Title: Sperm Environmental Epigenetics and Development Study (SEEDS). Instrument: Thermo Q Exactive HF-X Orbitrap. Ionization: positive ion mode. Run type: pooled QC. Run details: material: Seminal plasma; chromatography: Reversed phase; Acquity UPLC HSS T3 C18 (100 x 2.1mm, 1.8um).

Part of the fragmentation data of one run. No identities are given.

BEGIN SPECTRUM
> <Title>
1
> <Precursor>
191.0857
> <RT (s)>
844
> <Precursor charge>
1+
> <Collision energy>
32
#;Peak m/z;RA
1;126.926;4
2;127.956;1
3;135.117;1
4;144.937;2
5;145.967;3
6;163.978;1
7;165.070;1
8;173.048;1
9;189.070;1
10;191.086;100
END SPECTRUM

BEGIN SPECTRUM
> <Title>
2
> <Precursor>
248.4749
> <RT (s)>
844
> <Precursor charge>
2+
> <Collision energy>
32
#;Peak m/z;RA
1;99.081;32
2;170.958;34
3;174.901;25
4;184.885;26
5;188.968;51
6;202.896;92
7;202.983;46
8;216.015;26
9;220.906;100
10;220.992;23
END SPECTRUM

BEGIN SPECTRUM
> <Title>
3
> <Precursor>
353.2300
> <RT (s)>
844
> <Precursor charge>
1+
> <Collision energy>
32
#;Peak m/z;RA
1;51.983;3
2;80.948;4
3;84.960;4
4;96.939;3
5;257.106;4
6;259.087;5
7;321.230;4
8;335.192;7
9;353.225;100
END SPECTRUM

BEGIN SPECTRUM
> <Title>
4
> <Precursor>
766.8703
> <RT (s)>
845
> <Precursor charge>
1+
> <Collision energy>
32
#;Peak m/z;RA
1;55.189;53
2;439.913;100
END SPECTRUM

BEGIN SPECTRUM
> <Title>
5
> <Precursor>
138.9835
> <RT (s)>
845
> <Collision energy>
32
#;Peak m/z;RA
1;84.665;100
2;88.717;86
END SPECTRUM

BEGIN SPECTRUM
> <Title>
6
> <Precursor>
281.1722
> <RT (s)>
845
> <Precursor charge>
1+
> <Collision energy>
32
#;Peak m/z;RA
1;80.947;4
2;84.960;7
3;165.089;6
4;180.887;6
5;208.881;9
6;225.886;4
7;226.888;5
8;238.892;7
9;249.183;5
10;281.170;100
END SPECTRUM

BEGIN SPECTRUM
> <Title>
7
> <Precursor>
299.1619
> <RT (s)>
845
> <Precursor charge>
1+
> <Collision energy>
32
#;Peak m/z;RA
1;238.821;5
2;253.848;8
3;255.861;12
4;270.815;8
5;272.857;6
6;281.047;8
7;283.048;7
8;285.029;15
9;285.860;7
10;299.158;100
END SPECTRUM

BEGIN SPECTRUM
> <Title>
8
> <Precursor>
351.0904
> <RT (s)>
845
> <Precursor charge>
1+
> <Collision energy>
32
#;Peak m/z;RA
1;201.866;8
2;202.873;34
3;218.869;40
4;220.884;37
5;258.862;9
6;274.979;8
7;304.944;39
8;322.956;46
9;336.941;8
10;351.091;100
END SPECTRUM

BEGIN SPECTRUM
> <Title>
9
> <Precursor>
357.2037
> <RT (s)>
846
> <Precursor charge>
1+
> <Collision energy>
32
#;Peak m/z;RA
1;86.097;2
2;202.875;6
3;218.871;3
4;220.885;4
5;238.095;3
6;290.960;3
7;296.952;4
8;308.977;4
9;321.847;3
10;357.206;100
END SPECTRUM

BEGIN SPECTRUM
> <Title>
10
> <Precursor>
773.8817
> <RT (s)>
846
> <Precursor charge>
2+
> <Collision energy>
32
#;Peak m/z;RA
1;435.922;13
2;439.917;33
3;584.901;19
4;596.909;26
5;598.890;100
6;599.899;22
7;612.898;21
8;757.873;40
9;758.866;17
10;916.844;36
END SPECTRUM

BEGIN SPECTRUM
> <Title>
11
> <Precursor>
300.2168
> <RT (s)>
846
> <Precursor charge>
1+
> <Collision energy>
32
#;Peak m/z;RA
1;141.090;100
2;173.049;36
3;175.044;45
4;211.134;72
5;254.845;32
6;255.859;77
7;271.860;19
8;272.858;29
9;285.858;28
10;285.922;17
END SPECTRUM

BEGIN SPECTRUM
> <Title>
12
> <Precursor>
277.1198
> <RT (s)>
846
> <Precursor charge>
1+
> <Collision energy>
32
#;Peak m/z;RA
1;57.070;10
2;72.938;11
3;84.960;11
4;179.106;13
5;190.873;7
6;208.882;23
7;235.169;100
8;248.931;8
9;262.929;8
10;277.117;10
END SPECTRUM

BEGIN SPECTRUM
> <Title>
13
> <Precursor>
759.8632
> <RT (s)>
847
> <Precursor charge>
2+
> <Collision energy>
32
#;Peak m/z;RA
1;405.873;10
2;435.920;12
3;439.916;39
4;440.917;10
5;453.923;10
6;584.909;10
7;598.891;100
8;599.892;34
9;600.894;11
10;757.869;25
END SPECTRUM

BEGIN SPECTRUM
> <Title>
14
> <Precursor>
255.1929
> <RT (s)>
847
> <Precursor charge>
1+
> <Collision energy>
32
#;Peak m/z;RA
1;84.960;100
2;164.989;23
3;190.970;14
4;195.000;27
5;196.958;25
6;208.979;43
7;213.010;51
8;222.995;54
9;226.982;29
10;241.006;36
END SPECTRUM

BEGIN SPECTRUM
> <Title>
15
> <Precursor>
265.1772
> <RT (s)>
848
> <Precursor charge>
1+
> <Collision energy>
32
#;Peak m/z;RA
1;84.960;39
2;146.975;48
3;202.985;84
4;208.883;28
5;220.949;28
6;220.994;82
7;223.133;100
8;227.952;63
9;232.993;31
10;236.956;47
END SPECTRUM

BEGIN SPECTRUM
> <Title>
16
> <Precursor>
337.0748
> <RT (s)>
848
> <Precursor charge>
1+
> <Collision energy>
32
#;Peak m/z;RA
1;195.099;100
2;202.874;23
3;209.115;17
4;216.889;6
5;218.868;30
6;220.883;20
7;258.861;7
8;290.962;13
9;308.897;7
10;308.973;11
END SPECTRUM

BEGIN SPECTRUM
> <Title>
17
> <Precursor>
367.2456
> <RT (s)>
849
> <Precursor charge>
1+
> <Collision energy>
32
#;Peak m/z;RA
1;80.948;13
2;81.069;8
3;131.866;6
4;290.292;6
5;308.268;8
6;367.242;100
END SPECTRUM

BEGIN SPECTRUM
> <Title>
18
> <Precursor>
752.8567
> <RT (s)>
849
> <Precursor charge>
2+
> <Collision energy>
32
#;Peak m/z;RA
1;302.792;15
2;397.903;15
3;437.908;13
4;439.913;53
5;440.921;12
6;453.927;13
7;584.890;15
8;598.889;100
9;599.883;35
10;758.860;12
END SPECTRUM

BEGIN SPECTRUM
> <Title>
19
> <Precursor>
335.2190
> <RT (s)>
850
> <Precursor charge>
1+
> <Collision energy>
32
#;Peak m/z;RA
1;303.143;5
2;317.211;6
3;335.222;100
END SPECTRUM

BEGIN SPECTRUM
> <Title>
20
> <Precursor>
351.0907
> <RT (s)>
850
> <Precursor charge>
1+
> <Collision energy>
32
#;Peak m/z;RA
1;80.948;7
2;202.873;28
3;203.880;7
4;218.868;38
5;220.885;37
6;263.059;11
7;274.979;12
8;304.942;35
9;322.957;40
10;351.092;100
END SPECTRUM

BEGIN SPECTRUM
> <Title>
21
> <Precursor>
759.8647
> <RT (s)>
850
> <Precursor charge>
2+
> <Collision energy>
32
#;Peak m/z;RA
1;405.875;13
2;439.916;45
3;440.920;10
4;453.928;11
5;584.901;12
6;596.896;19
7;598.891;100
8;599.893;32
9;612.890;11
10;757.869;29
END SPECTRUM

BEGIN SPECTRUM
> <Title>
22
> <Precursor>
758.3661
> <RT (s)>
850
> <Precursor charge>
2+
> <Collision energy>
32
#;Peak m/z;RA
1;405.871;15
2;437.922;16
3;439.916;43
4;453.920;14
5;596.899;44
6;597.898;13
7;598.891;100
8;599.894;39
9;612.906;17
10;917.844;18
END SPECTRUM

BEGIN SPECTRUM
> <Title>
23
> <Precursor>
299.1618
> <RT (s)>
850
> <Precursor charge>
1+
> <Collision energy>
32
#;Peak m/z;RA
1;80.948;7
2;253.851;7
3;254.853;6
4;255.859;12
5;270.818;10
6;281.049;6
7;283.050;6
8;285.030;18
9;285.858;10
10;299.157;100
END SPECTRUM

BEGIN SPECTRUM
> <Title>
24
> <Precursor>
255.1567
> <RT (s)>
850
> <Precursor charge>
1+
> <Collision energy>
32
#;Peak m/z;RA
1;84.960;100
2;139.074;15
3;164.988;23
4;195.000;28
5;196.958;19
6;208.979;37
7;213.010;49
8;222.994;54
9;226.982;29
10;241.007;36
END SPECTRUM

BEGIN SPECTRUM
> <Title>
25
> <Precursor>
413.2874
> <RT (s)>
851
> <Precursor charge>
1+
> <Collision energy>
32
#;Peak m/z;RA
1;58.071;11
2;80.948;16
3;171.006;17
4;189.017;20
5;301.143;100
6;367.061;12
7;378.403;11
8;381.297;20
9;404.310;15
END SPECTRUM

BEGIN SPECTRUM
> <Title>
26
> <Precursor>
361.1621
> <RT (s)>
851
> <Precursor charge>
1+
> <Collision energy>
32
#;Peak m/z;RA
1;80.948;15
2;119.086;100
END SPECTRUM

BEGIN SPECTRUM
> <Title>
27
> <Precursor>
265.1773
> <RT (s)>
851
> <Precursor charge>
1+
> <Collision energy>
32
#;Peak m/z;RA
1;84.960;50
2;146.975;50
3;202.986;71
4;206.866;38
5;220.994;100
6;227.951;85
7;232.997;44
8;234.958;38
9;236.956;44
10;251.007;39
END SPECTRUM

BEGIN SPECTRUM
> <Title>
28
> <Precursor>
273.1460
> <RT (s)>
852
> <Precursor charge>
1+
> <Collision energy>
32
#;Peak m/z;RA
1;67.935;5
2;81.031;6
3;185.058;100
4;201.864;5
5;202.873;7
6;203.069;6
7;212.974;5
8;218.868;13
9;219.877;7
10;220.884;21
END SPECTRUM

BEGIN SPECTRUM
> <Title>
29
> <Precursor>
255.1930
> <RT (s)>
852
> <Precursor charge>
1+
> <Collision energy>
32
#;Peak m/z;RA
1;84.960;11
2;164.988;2
3;194.998;3
4;196.957;2
5;208.979;4
6;213.010;5
7;222.994;7
8;226.984;3
9;241.005;5
10;255.193;100
END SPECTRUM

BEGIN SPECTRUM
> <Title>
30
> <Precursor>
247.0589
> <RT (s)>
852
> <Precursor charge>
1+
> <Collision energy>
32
#;Peak m/z;RA
1;84.960;63
2;171.007;43
3;185.023;14
4;189.017;50
5;201.014;44
6;203.031;41
7;215.031;28
8;219.028;100
9;232.928;19
10;233.043;91
END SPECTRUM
